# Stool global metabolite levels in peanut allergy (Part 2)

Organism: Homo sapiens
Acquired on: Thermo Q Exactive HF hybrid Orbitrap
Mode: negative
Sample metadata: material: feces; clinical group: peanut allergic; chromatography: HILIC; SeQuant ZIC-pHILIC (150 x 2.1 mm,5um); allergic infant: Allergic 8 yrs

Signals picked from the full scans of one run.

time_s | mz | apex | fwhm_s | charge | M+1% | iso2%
395 | 260.1138 | 9.0e4 | 25 | - | - | -
395 | 166.0503 | 6.8e4 | 23 | - | - | -
395 | 269.0666 | 5.4e4 | 44 | - | - | -
395 | 92.0207 | 5.4e4 | 42 | - | - | -
395 | 244.0825 | 4.8e4 | 23 | - | - | -
395 | 210.0772 | 4.1e4 | 7 | - | - | -
395 | 196.0611 | 4.1e4 | 40 | - | - | -
395 | 169.0611 | 4.0e4 | 16 | - | - | -
395 | 363.1081 | 3.9e4 | 13 | - | - | -
397 | 242.1031 | 1.4e5 | 28 | - | - | -
397 | 240.0874 | 1.2e5 | 21 | 1 | 19 | -
397 | 208.0608 | 1.1e5 | 19 | 1 | 17 | -
397 | 203.0321 | 8.7e4 | 20 | - | - | -
397 | 225.1128 | 7.0e4 | 26 | - | - | -
397 | 229.1555 | 6.7e4 | 23 | - | - | -
397 | 240.0985 | 5.0e4 | 23 | - | - | -
397 | 182.0454 | 4.6e4 | 33 | - | - | -
397 | 106.0402 | 3.9e4 | 5 | - | - | -
397 | 103.9980 | 3.7e4 | 13 | - | - | -
398 | 238.0718 | 2.5e5 | 23 | 1 | 11 | -
398 | 145.0500 | 1.9e5 | 19 | - | - | -
398 | 121.0287 | 1.7e5 | 13 | - | - | -
398 | 88.0391 | 1.3e5 | 26 | - | - | -
398 | 151.0394 | 1.0e5 | 21 | - | - | -
398 | 217.0713 | 1.0e5 | 123 | - | - | -
398 | 115.0393 | 6.4e4 | 12 | - | - | -
398 | 191.0012 | 3.7e4 | 9 | - | - | -
400 | 181.0054 | 2.5e5 | 10 | 1 | 12 | -
400 | 181.0929 | 1.9e5 | 12 | 1 | 14 | -
400 | 207.5197 | 1.5e5 | 20 | 2 | 25 | -
400 | 93.0004 | 7.1e4 | 17 | - | - | -
401 | 93.0336 | 1.7e5 | 22 | - | - | -
401 | 107.0494 | 7.5e4 | 16 | - | - | -
401 | 133.0768 | 7.4e4 | 13 | - | - | -
401 | 174.1133 | 3.8e4 | 10 | - | - | -
403 | 93.0335 | 1.9e5 | 41 | - | - | -
403 | 88.0393 | 1.1e5 | 45 | - | - | -
403 | 229.0979 | 1.0e5 | 40 | - | - | -
403 | 129.0550 | 4.3e4 | 13 | - | - | -
404 | 117.0548 | 2.8e5 | 29 | - | - | -
404 | 181.0068 | 1.8e5 | 10 | - | - | -
404 | 121.0286 | 1.8e5 | 7 | - | - | -
404 | 130.0866 | 1.3e5 | 25 | - | - | -
404 | 193.0711 | 1.1e5 | 22 | - | - | -
404 | 195.0771 | 7.5e4 | 23 | - | - | -
404 | 164.0575 | 7.2e4 | 17 | - | - | -
404 | 223.0643 | 6.7e4 | 17 | - | - | -
404 | 232.1551 | 4.3e4 | 17 | - | - | -
404 | 174.9853 | 3.8e4 | 53 | - | - | -
404 | 209.1023 | 3.7e4 | 19 | - | - | -
405 | 207.5202 | 1.5e5 | 11 | - | - | -
405 | 245.0928 | 1.0e5 | 17 | - | - | -
405 | 544.1758 | 4.8e4 | 30 | - | - | -
405 | 144.1023 | 4.7e4 | 8 | - | - | -
405 | 107.0495 | 4.5e4 | 7 | - | - | -
407 | 142.0503 | 2.8e5 | 20 | 1 | 6 | -
407 | 144.0660 | 1.6e5 | 19 | - | - | -
407 | 271.5839 | 9.2e4 | 26 | - | - | -
408 | 173.0926 | 6.8e4 | 28 | - | - | -
408 | 143.0344 | 6.4e4 | 20 | - | - | -
408 | 135.0731 | 5.9e4 | 17 | - | - | -
409 | 135.0445 | 6.9e4 | 31 | - | - | -
409 | 186.0487 | 5.3e4 | 9 | - | - | -
409 | 95.9791 | 4.5e4 | 52 | - | - | -
411 | 243.0621 | 1.4e5 | 18 | - | - | -
411 | 121.0287 | 1.0e5 | 10 | - | - | -
411 | 125.0348 | 8.9e4 | 11 | - | - | -
411 | 115.0756 | 7.4e4 | 7 | - | - | -
411 | 144.1024 | 7.0e4 | 13 | - | - | -
411 | 273.1244 | 5.2e4 | 23 | - | - | -
412 | 175.0607 | 2.8e5 | 25 | 1 | 8 | -
412 | 257.0819 | 4.8e4 | 22 | - | - | -
412 | 154.0503 | 4.4e4 | 8 | - | - | -
412 | 141.0553 | 3.9e4 | 9 | - | - | -
414 | 97.0286 | 1.3e5 | 9 | - | - | -
414 | 197.0676 | 1.1e5 | 44 | - | - | -
414 | 216.0873 | 9.3e4 | 44 | - | - | -
414 | 147.0657 | 6.6e4 | 26 | - | - | -
414 | 374.1301 | 6.4e4 | 22 | - | - | -
415 | 164.1086 | 2.2e5 | 9 | - | - | -
415 | 88.0395 | 9.3e4 | 13 | - | - | -
415 | 234.0980 | 7.6e4 | 25 | - | - | -
415 | 260.0963 | 6.4e4 | 22 | - | - | -
415 | 99.0076 | 4.2e4 | 12 | - | - | -
415 | 173.0562 | 4.1e4 | 14 | - | - | -
415 | 157.0616 | 3.9e4 | 15 | - | - | -
417 | 206.0488 | 1.1e5 | 23 | - | - | -
417 | 306.0580 | 1.1e5 | 15 | - | - | -
417 | 292.1402 | 4.6e4 | 29 | - | - | -
418 | 97.0285 | 2.0e5 | 21 | - | - | -
418 | 115.0756 | 1.2e5 | 14 | - | - | -
418 | 194.9965 | 6.6e4 | 19 | - | - | -
418 | 216.0509 | 6.3e4 | 20 | - | - | -
418 | 271.1552 | 6.1e4 | 42 | - | - | -
418 | 199.0719 | 5.9e4 | 22 | - | - | -
418 | 123.9014 | 5.3e4 | 28 | - | - | -
418 | 150.0224 | 4.7e4 | 16 | - | - | -
418 | 121.5588 | 4.6e4 | 11 | - | - | -
418 | 120.0446 | 4.0e4 | 15 | - | - | -
420 | 163.0245 | 2.5e5 | 23 | - | - | -
420 | 249.0978 | 2.3e5 | 22 | 1 | 13 | -
420 | 230.1031 | 1.6e5 | 17 | - | - | -
420 | 116.0709 | 1.2e5 | 20 | - | - | -
420 | 415.6759 | 1.1e5 | 65 | 2 | 64 | -
420 | 263.0772 | 5.6e4 | 50 | - | - | -
420 | 99.0079 | 5.2e4 | 14 | - | - | -
420 | 180.0661 | 4.8e4 | 13 | - | - | -
420 | 299.1135 | 4.8e4 | 24 | - | - | -
420 | 138.0555 | 4.4e4 | 13 | - | - | -
422 | 166.0537 | 2.8e5 | 197 | - | - | -
422 | 164.1100 | 2.3e5 | 9 | 1 | 14 | -
422 | 159.0294 | 1.4e5 | 30 | - | - | -
422 | 90.0266 | 1.1e5 | 8 | - | - | -
422 | 121.0287 | 8.9e4 | 12 | - | - | -
422 | 216.0335 | 8.6e4 | 17 | - | - | -
422 | 324.0230 | 8.3e4 | 24 | - | - | -
422 | 245.0664 | 7.5e4 | 45 | - | - | -
422 | 241.0826 | 7.1e4 | 24 | - | - | -
422 | 284.1247 | 6.8e4 | 36 | - | - | -
422 | 832.3589 | 6.4e4 | 52 | 1 | 49 | -
422 | 179.0344 | 6.0e4 | 25 | - | - | -
422 | 96.9688 | 6.0e4 | 40 | - | - | -
422 | 171.1386 | 5.6e4 | 19 | - | - | -
422 | 257.0663 | 4.9e4 | 34 | - | - | -
422 | 204.0638 | 4.3e4 | 14 | - | - | -
422 | 106.0402 | 4.2e4 | 9 | - | - | -
422 | 265.0929 | 3.8e4 | 53 | - | - | -
423 | 254.0669 | 2.2e5 | 18 | 1 | 13 | -
423 | 165.0411 | 1.7e5 | 18 | - | - | -
423 | 276.7813 | 1.7e5 | 35 | - | - | -
423 | 147.0445 | 1.5e5 | 11 | - | - | -
423 | 177.0763 | 1.4e5 | 24 | - | - | -
423 | 117.0549 | 1.4e5 | 13 | - | - | -
423 | 140.9678 | 1.3e5 | 6 | - | - | -
423 | 201.0763 | 1.1e5 | 22 | - | - | -
423 | 263.1399 | 8.8e4 | 18 | - | - | -
423 | 91.0388 | 8.4e4 | 9 | - | - | -
423 | 154.0504 | 7.7e4 | 15 | - | - | -
423 | 213.0876 | 7.2e4 | 22 | - | - | -
423 | 188.0559 | 7.1e4 | 29 | - | - | -
423 | 248.0540 | 6.5e4 | 12 | - | - | -
423 | 187.0609 | 5.0e4 | 25 | - | - | -
423 | 228.0873 | 4.8e4 | 27 | - | - | -
423 | 171.0293 | 4.7e4 | 11 | - | - | -
423 | 208.0973 | 4.6e4 | 18 | - | - | -
423 | 344.1827 | 4.6e4 | 26 | - | - | -
423 | 127.0392 | 4.4e4 | 11 | - | - | -
423 | 183.0406 | 4.4e4 | 15 | - | - | -
423 | 173.0949 | 4.0e4 | 14 | - | - | -
423 | 181.0610 | 3.8e4 | 31 | - | - | -
425 | 305.0877 | 2.4e5 | 96 | - | - | -
425 | 89.0084 | 1.8e5 | 21 | - | - | -
425 | 248.1137 | 1.6e5 | 21 | - | - | -
425 | 245.1392 | 1.5e5 | 23 | - | - | -
425 | 116.0709 | 1.1e5 | 6 | - | - | -
425 | 189.0399 | 8.3e4 | 41 | - | - | -
425 | 115.0393 | 7.9e4 | 20 | - | - | -
425 | 170.0453 | 6.6e4 | 21 | - | - | -
425 | 272.1139 | 5.9e4 | 23 | - | - | -
425 | 179.0457 | 5.8e4 | 18 | - | - | -
425 | 225.0875 | 5.5e4 | 27 | - | - | -
425 | 174.0401 | 5.3e4 | 18 | - | - | -
425 | 200.0929 | 5.3e4 | 17 | - | - | -
425 | 326.1243 | 4.4e4 | 23 | - | - | -
425 | 129.0913 | 4.2e4 | 21 | - | - | -
425 | 166.9568 | 4.0e4 | 69 | - | - | -
425 | 201.0513 | 3.8e4 | 21 | - | - | -
426 | 239.1133 | 1.6e5 | 21 | - | - | -
426 | 172.0197 | 5.6e4 | 21 | - | - | -
426 | 232.0825 | 5.4e4 | 23 | - | - | -
426 | 170.0456 | 5.3e4 | 21 | - | - | -
426 | 275.0773 | 5.2e4 | 24 | - | - | -
426 | 347.1097 | 5.1e4 | 13 | - | - | -
426 | 165.0554 | 4.6e4 | 7 | - | - | -
426 | 457.1926 | 4.2e4 | 41 | - | - | -
426 | 128.0342 | 3.8e4 | 21 | - | - | -
427 | 164.1080 | 2.5e5 | 9 | 1 | 10 | -
427 | 89.0382 | 1.8e5 | 4 | - | - | -
427 | 232.1188 | 1.3e5 | 22 | - | - | -
427 | 212.0559 | 9.4e4 | 23 | - | - | -
427 | 214.0717 | 7.8e4 | 32 | - | - | -
427 | 125.0349 | 7.8e4 | 19 | - | - | -
427 | 247.0819 | 7.5e4 | 28 | - | - | -
427 | 251.1035 | 6.6e4 | 24 | - | - | -
427 | 200.0922 | 5.0e4 | 44 | - | - | -
427 | 232.0830 | 4.4e4 | 16 | - | - | -
427 | 103.9980 | 4.0e4 | 28 | - | - | -
429 | 209.0485 | 8.8e4 | 16 | - | - | -
429 | 190.0716 | 5.7e4 | 27 | - | - | -
429 | 179.0346 | 5.2e4 | 10 | - | - | -
429 | 237.0976 | 4.7e4 | 28 | - | - | -
429 | 116.0345 | 4.1e4 | 16 | - | - | -
430 | 89.0385 | 2.4e5 | 14 | - | - | -
430 | 87.0078 | 8.0e4 | 27 | - | - | -
430 | 121.5591 | 7.4e4 | 10 | - | - | -
430 | 80.0107 | 6.4e4 | 62 | - | - | -
430 | 96.9687 | 6.3e4 | 21 | - | - | -
430 | 344.1347 | 5.1e4 | 24 | - | - | -
430 | 76.9689 | 5.0e4 | 15 | - | - | -
430 | 98.0238 | 4.3e4 | 59 | - | - | -
430 | 331.1625 | 4.2e4 | 21 | - | - | -
432 | 146.0452 | 1.6e5 | 25 | - | - | -
432 | 277.1156 | 7.6e4 | 33 | - | - | -
432 | 115.0392 | 6.7e4 | 9 | - | - | -
432 | 249.0615 | 5.8e4 | 28 | - | - | -
432 | 313.1502 | 5.4e4 | 21 | - | - | -
432 | 197.0563 | 5.2e4 | 33 | - | - | -
432 | 321.0828 | 5.0e4 | 13 | - | - | -
432 | 128.0346 | 5.0e4 | 24 | - | - | -
432 | 361.1142 | 4.4e4 | 20 | - | - | -
432 | 334.1407 | 4.0e4 | 26 | - | - | -
433 | 151.0395 | 2.6e5 | 19 | - | - | -
433 | 191.0557 | 2.4e5 | 22 | - | - | -
433 | 235.0821 | 1.9e5 | 109 | 1 | 8 | 10
433 | 200.0559 | 8.3e4 | 55 | - | - | -
433 | 87.0076 | 6.4e4 | 48 | - | - | -
433 | 135.0655 | 5.8e4 | 16 | - | - | -
433 | 145.0501 | 5.6e4 | 28 | - | - | -
433 | 144.0742 | 5.4e4 | 6 | - | - | -
433 | 158.0453 | 5.3e4 | 38 | - | - | -
433 | 129.0549 | 4.9e4 | 31 | - | - | -
433 | 291.0982 | 4.8e4 | 19 | - | - | -
433 | 142.9639 | 4.6e4 | 16 | - | - | -
433 | 96.9765 | 4.4e4 | 16 | - | - | -
435 | 89.0079 | 2.2e5 | 10 | - | - | -
435 | 176.0559 | 9.1e4 | 24 | - | - | -
435 | 149.0811 | 7.7e4 | 9 | - | - | -
435 | 258.0982 | 5.4e4 | 70 | - | - | -
435 | 199.0970 | 4.7e4 | 25 | - | - | -
435 | 224.0930 | 4.1e4 | 20 | - | - | -
436 | 103.0391 | 8.5e4 | 14 | - | - | -
436 | 153.0299 | 5.6e4 | 13 | - | - | -
438 | 251.0771 | 2.3e5 | 19 | - | - | -
438 | 117.0549 | 1.2e5 | 7 | - | - | -
438 | 71.0127 | 9.3e4 | 31 | - | - | -
438 | 101.0234 | 9.2e4 | 61 | - | - | -
438 | 252.0987 | 5.9e4 | 25 | - | - | -
438 | 225.0071 | 5.0e4 | 17 | - | - | -
438 | 253.1190 | 4.3e4 | 21 | - | - | -
439 | 149.0814 | 1.3e5 | 8 | - | - | -
439 | 115.0756 | 1.1e5 | 13 | - | - | -
439 | 193.0172 | 5.4e4 | 16 | - | - | -
439 | 200.0562 | 4.6e4 | 21 | - | - | -
441 | 90.9702 | 9.3e4 | 16 | - | - | -
441 | 123.9014 | 4.5e4 | 19 | - | - | -
442 | 244.1304 | 1.2e5 | 32 | - | - | -
442 | 103.0389 | 1.1e5 | 32 | - | - | -
442 | 220.0610 | 5.8e4 | 32 | - | - | -
443 | 144.9748 | 2.6e5 | 78 | - | - | -
443 | 145.0501 | 4.4e4 | 8 | - | - | -
445 | 146.0453 | 5.8e4 | 8 | - | - | -
446 | 374.1202 | 1.1e5 | 16 | 1 | 16 | -
447 | 174.0766 | 1.7e5 | 25 | - | - | -
447 | 149.0814 | 6.7e4 | 7 | - | - | -
447 | 167.0583 | 6.3e4 | 16 | - | - | -
449 | 215.1397 | 2.2e5 | 18 | - | - | -
449 | 335.1247 | 1.2e5 | 27 | 1 | 19 | -
449 | 95.9793 | 5.7e4 | 11 | - | - | -
450 | 377.1350 | 8.4e4 | 14 | - | - | -
450 | 244.1189 | 5.9e4 | 25 | - | - | -
450 | 150.0552 | 5.2e4 | 16 | - | - | -
450 | 167.0574 | 4.9e4 | 16 | - | - | -
452 | 298.0777 | 7.1e4 | 20 | - | - | -
452 | 273.0979 | 6.6e4 | 50 | - | - | -
452 | 258.1343 | 3.7e4 | 13 | - | - | -
453 | 244.0323 | 1.2e5 | 12 | - | - | -
453 | 247.0680 | 1.1e5 | 11 | - | - | -
453 | 115.0756 | 1.0e5 | 13 | - | - | -
453 | 161.0814 | 9.7e4 | 17 | - | - | -
453 | 325.1248 | 9.5e4 | 11 | - | - | -
453 | 132.0932 | 9.2e4 | 11 | - | - | -
453 | 377.1198 | 7.7e4 | 10 | - | - | -
453 | 262.1295 | 6.9e4 | 31 | - | - | -
453 | 281.1142 | 5.8e4 | 26 | - | - | -
453 | 179.0554 | 5.8e4 | 9 | - | - | -
453 | 135.0441 | 5.4e4 | 16 | - | - | -
453 | 333.1050 | 5.4e4 | 10 | - | - | -
453 | 259.1187 | 5.2e4 | 15 | - | - | -
453 | 358.1981 | 4.9e4 | 14 | - | - | -
453 | 144.0660 | 4.4e4 | 6 | - | - | -
453 | 296.1138 | 3.8e4 | 16 | - | - | -
455 | 121.0287 | 1.6e5 | 29 | - | - | -
455 | 314.1244 | 1.5e5 | 15 | - | - | -
455 | 215.0822 | 1.4e5 | 14 | - | - | -
455 | 171.1385 | 8.8e4 | 37 | - | - | -
455 | 386.0941 | 7.0e4 | 18 | - | - | -
455 | 267.0832 | 6.8e4 | 13 | - | - | -
455 | 74.0236 | 6.1e4 | 19 | - | - | -
455 | 301.1515 | 5.0e4 | 16 | - | - | -
455 | 201.0876 | 4.4e4 | 11 | - | - | -
455 | 237.0726 | 4.4e4 | 15 | - | - | -
455 | 370.0990 | 4.1e4 | 11 | - | - | -
455 | 309.0943 | 3.9e4 | 10 | - | - | -
455 | 129.0912 | 3.9e4 | 12 | - | - | -
455 | 171.1020 | 3.8e4 | 29 | - | - | -
455 | 196.0724 | 3.7e4 | 17 | - | - | -
457 | 281.0988 | 2.3e5 | 11 | - | - | -
457 | 185.0450 | 2.2e5 | 14 | - | - | -
457 | 259.0823 | 2.0e5 | 21 | - | - | -
457 | 184.0609 | 1.7e5 | 18 | - | - | -
457 | 143.1070 | 1.7e5 | 50 | - | - | -
457 | 189.0398 | 1.6e5 | 25 | - | - | -
457 | 306.1192 | 1.5e5 | 11 | - | - | -
457 | 239.0671 | 1.5e5 | 13 | - | - | -
457 | 355.0996 | 1.2e5 | 13 | - | - | -
457 | 247.0569 | 1.2e5 | 15 | - | - | -
457 | 100.5537 | 1.1e5 | 7 | - | - | -
457 | 161.0812 | 9.1e4 | 11 | - | - | -
457 | 260.1140 | 8.5e4 | 14 | - | - | -
457 | 188.0556 | 8.3e4 | 10 | - | - | -
457 | 208.0978 | 7.4e4 | 13 | - | - | -
457 | 90.0268 | 6.9e4 | 42 | - | - | -
457 | 271.0821 | 6.9e4 | 23 | - | - | -
457 | 340.0884 | 6.1e4 | 13 | - | - | -
457 | 272.0775 | 6.0e4 | 39 | - | - | -
457 | 115.0393 | 5.9e4 | 24 | - | - | -
457 | 213.0126 | 5.9e4 | 8 | - | - | -
457 | 387.1407 | 5.4e4 | 8 | - | - | -
457 | 192.0872 | 5.1e4 | 18 | - | - | -
457 | 93.0174 | 4.8e4 | 13 | - | - | -
457 | 165.0551 | 4.7e4 | 22 | - | - | -
457 | 140.0820 | 4.6e4 | 8 | - | - | -
457 | 300.0933 | 4.5e4 | 12 | - | - | -
457 | 107.8775 | 3.8e4 | 13 | - | - | -
458 | 292.1037 | 2.4e5 | 18 | - | - | -
458 | 157.0499 | 2.3e5 | 15 | - | - | -
458 | 368.0830 | 1.7e5 | 14 | - | - | -
458 | 115.0755 | 1.2e5 | 15 | - | - | -
458 | 365.1965 | 1.1e5 | 10 | - | - | -
458 | 291.0944 | 1.1e5 | 8 | - | - | -
458 | 88.0394 | 1.0e5 | 26 | - | - | -
458 | 239.9871 | 9.4e4 | 13 | - | - | -
458 | 227.0670 | 8.8e4 | 46 | - | - | -
458 | 344.1347 | 8.3e4 | 13 | - | - | -
458 | 127.0388 | 7.4e4 | 11 | - | - | -
458 | 174.0403 | 7.3e4 | 15 | - | - | -
458 | 261.1818 | 6.4e4 | 8 | - | - | -
458 | 131.0622 | 6.2e4 | 11 | - | - | -
458 | 240.0873 | 5.8e4 | 13 | - | - | -
458 | 123.9014 | 5.7e4 | 24 | - | - | -
458 | 241.2171 | 5.4e4 | 10 | - | - | -
458 | 314.0726 | 5.4e4 | 8 | - | - | -
458 | 260.0633 | 5.2e4 | 18 | - | - | -
458 | 209.0483 | 5.2e4 | 8 | - | - | -
458 | 86.3582 | 5.0e4 | 13 | - | - | -
460 | 131.0836 | 2.7e5 | 13 | - | - | -
460 | 122.5668 | 1.6e5 | 12 | - | - | -
460 | 182.0946 | 1.2e5 | 10 | - | - | -
460 | 88.0393 | 1.1e5 | 29 | - | - | -
460 | 130.4391 | 1.0e5 | 17 | - | - | -
460 | 307.1033 | 9.6e4 | 35 | - | - | -
460 | 354.1056 | 8.3e4 | 8 | - | - | -
460 | 195.0868 | 7.5e4 | 10 | - | - | -
460 | 96.9687 | 7.3e4 | 24 | - | - | -
460 | 187.0606 | 6.6e4 | 15 | - | - | -
460 | 198.0765 | 6.2e4 | 16 | - | - | -
460 | 114.9354 | 5.6e4 | 31 | - | - | -
460 | 162.0765 | 3.8e4 | 10 | - | - | -
461 | 228.0985 | 2.7e5 | 20 | 1 | 11 | -
461 | 128.0492 | 1.5e5 | 13 | - | - | -
461 | 131.0704 | 1.4e5 | 15 | - | - | -
461 | 116.0707 | 1.3e5 | 25 | - | - | -
461 | 127.9819 | 1.2e5 | 16 | - | - | -
461 | 197.0676 | 1.2e5 | 22 | - | - | -
461 | 119.0339 | 1.0e5 | 20 | - | - | -
461 | 96.9688 | 9.9e4 | 13 | - | - | -
461 | 130.1019 | 9.0e4 | 8 | - | - | -
461 | 265.0925 | 8.6e4 | 11 | - | - | -
461 | 107.8725 | 6.7e4 | 13 | - | - | -
463 | 143.1071 | 2.2e5 | 38 | - | - | -
463 | 127.6912 | 2.1e5 | 13 | - | - | -
463 | 128.3789 | 1.8e5 | 15 | - | - | -
463 | 155.0435 | 1.5e5 | 13 | - | - | -
463 | 121.0571 | 1.4e5 | 10 | - | - | -
463 | 127.0393 | 1.4e5 | 13 | - | - | -
463 | 160.0395 | 1.2e5 | 15 | - | - | -
463 | 129.7350 | 1.0e5 | 37 | - | - | -
463 | 95.9791 | 1.0e5 | 7 | - | - | -
463 | 201.0763 | 9.7e4 | 24 | - | - | -
463 | 171.0656 | 9.4e4 | 8 | - | - | -
463 | 287.1499 | 8.8e4 | 15 | - | - | -
463 | 257.1140 | 7.2e4 | 12 | - | - | -
463 | 228.0270 | 7.2e4 | 11 | - | - | -
463 | 130.0714 | 5.8e4 | 13 | - | - | -
465 | 157.1228 | 1.8e5 | 122 | - | - | -
465 | 230.0666 | 1.7e5 | 16 | - | - | -
465 | 362.0625 | 1.6e5 | 10 | - | - | -
465 | 134.0481 | 1.5e5 | 11 | - | - | -
465 | 162.0552 | 1.3e5 | 10 | - | - | -
465 | 119.0342 | 1.2e5 | 27 | - | - | -
465 | 244.0823 | 9.0e4 | 17 | - | - | -
465 | 290.0759 | 9.0e4 | 13 | - | - | -
465 | 230.1143 | 8.4e4 | 32 | - | - | -
465 | 123.9881 | 8.0e4 | 10 | - | - | -
465 | 175.0607 | 7.1e4 | 17 | - | - | -
465 | 135.0367 | 6.2e4 | 16 | - | - | -
465 | 316.1261 | 3.9e4 | 16 | - | - | -
467 | 139.0203 | 2.5e5 | 15 | - | - | -
467 | 95.0604 | 1.8e5 | 15 | - | - | -
467 | 154.9737 | 1.3e5 | 13 | - | - | -
